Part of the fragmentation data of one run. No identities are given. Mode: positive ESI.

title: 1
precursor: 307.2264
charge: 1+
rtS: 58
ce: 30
m_z: [109.1011, 135.1160, 151.1110, 307.2289]
h: [69, 60, 100, 93]

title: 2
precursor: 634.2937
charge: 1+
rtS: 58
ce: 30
m_z: [87.9701, 164.0412, 184.0733, 220.0902, 598.5007]
h: [10, 10, 41, 100, 11]

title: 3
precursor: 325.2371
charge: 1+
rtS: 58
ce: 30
m_z: [53.9003, 85.8870, 97.0645, 124.9917, 139.1118, 151.1111, 151.1487, 179.1060, 325.2412]
h: [64, 70, 66, 58, 66, 63, 75, 55, 100]

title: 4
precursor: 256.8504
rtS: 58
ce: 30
m_z: [69.0697, 73.0758, 83.0854, 85.0647, 95.0855, 109.1012, 113.0960, 123.1168, 127.1121, 135.1165, 137.1321, 143.1071, 149.1328, 153.1278, 171.1023, 171.1384, 194.1909, 239.2118]
h: [71, 44, 43, 47, 52, 87, 60, 79, 46, 54, 56, 44, 67, 60, 45, 100, 60, 48]

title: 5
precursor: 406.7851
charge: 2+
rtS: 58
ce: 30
m_z: [88.1120, 97.0649, 99.0438, 102.0915, 123.1168, 146.1182, 158.0896, 162.0784, 215.1508, 219.1645, 334.7275, 335.2291, 356.7417, 406.7857, 530.1669, 629.4090]
h: [21, 14, 14, 55, 27, 19, 14, 13, 13, 12, 18, 16, 22, 100, 16, 30]

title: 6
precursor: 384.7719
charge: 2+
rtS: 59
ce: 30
m_z: [102.0911, 123.1165, 184.1694, 193.1380, 202.1073, 234.1775, 234.6787, 284.1849, 284.6831, 285.1843, 314.7104, 334.7275, 335.2293, 384.7720, 485.2814, 585.3740, 586.3788, 628.4156]
h: [42, 15, 6, 9, 7, 15, 4, 4, 8, 4, 8, 47, 18, 100, 5, 23, 6, 4]

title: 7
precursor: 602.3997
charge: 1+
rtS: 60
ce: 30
m_z: [66.9334, 82.0505, 155.0010, 184.1705, 185.1739, 216.1225, 217.1266, 218.1296, 272.0050, 299.2071, 470.3472, 557.9265, 602.3997]
h: [10, 8, 10, 26, 29, 19, 21, 19, 9, 13, 9, 10, 100]

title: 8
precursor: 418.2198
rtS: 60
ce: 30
m_z: [60.0806, 119.0853, 120.0886, 121.0919, 122.8657, 363.8281, 403.8768]
h: [4, 100, 92, 24, 4, 4, 4]

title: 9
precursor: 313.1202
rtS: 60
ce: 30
m_z: [109.1012, 123.1166, 231.2117, 277.1449]
h: [74, 58, 57, 100]

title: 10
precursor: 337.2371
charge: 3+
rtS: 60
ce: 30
m_z: [123.1170, 135.1174, 202.1069, 215.0369, 312.8511, 337.2407]
h: [100, 89, 61, 60, 80, 92]

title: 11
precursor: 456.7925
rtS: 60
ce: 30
m_z: [53.9471, 88.1122, 119.0859, 152.8661, 220.0835, 227.9834]
h: [61, 100, 92, 67, 68, 67]

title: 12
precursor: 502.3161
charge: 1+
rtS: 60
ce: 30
m_z: [72.0806, 87.0915, 88.0758, 88.1119, 89.1071, 89.1152, 119.0849, 129.0545, 225.1124]
h: [3, 2, 1, 100, 4, 1, 1, 2, 1]

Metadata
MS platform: Thermo Orbitrap ID-X Tribrid
Study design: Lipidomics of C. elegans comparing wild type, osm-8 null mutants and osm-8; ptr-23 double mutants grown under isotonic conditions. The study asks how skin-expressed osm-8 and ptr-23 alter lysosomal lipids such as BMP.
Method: positive mode lipidomics, C18
Run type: pooled QC
Sample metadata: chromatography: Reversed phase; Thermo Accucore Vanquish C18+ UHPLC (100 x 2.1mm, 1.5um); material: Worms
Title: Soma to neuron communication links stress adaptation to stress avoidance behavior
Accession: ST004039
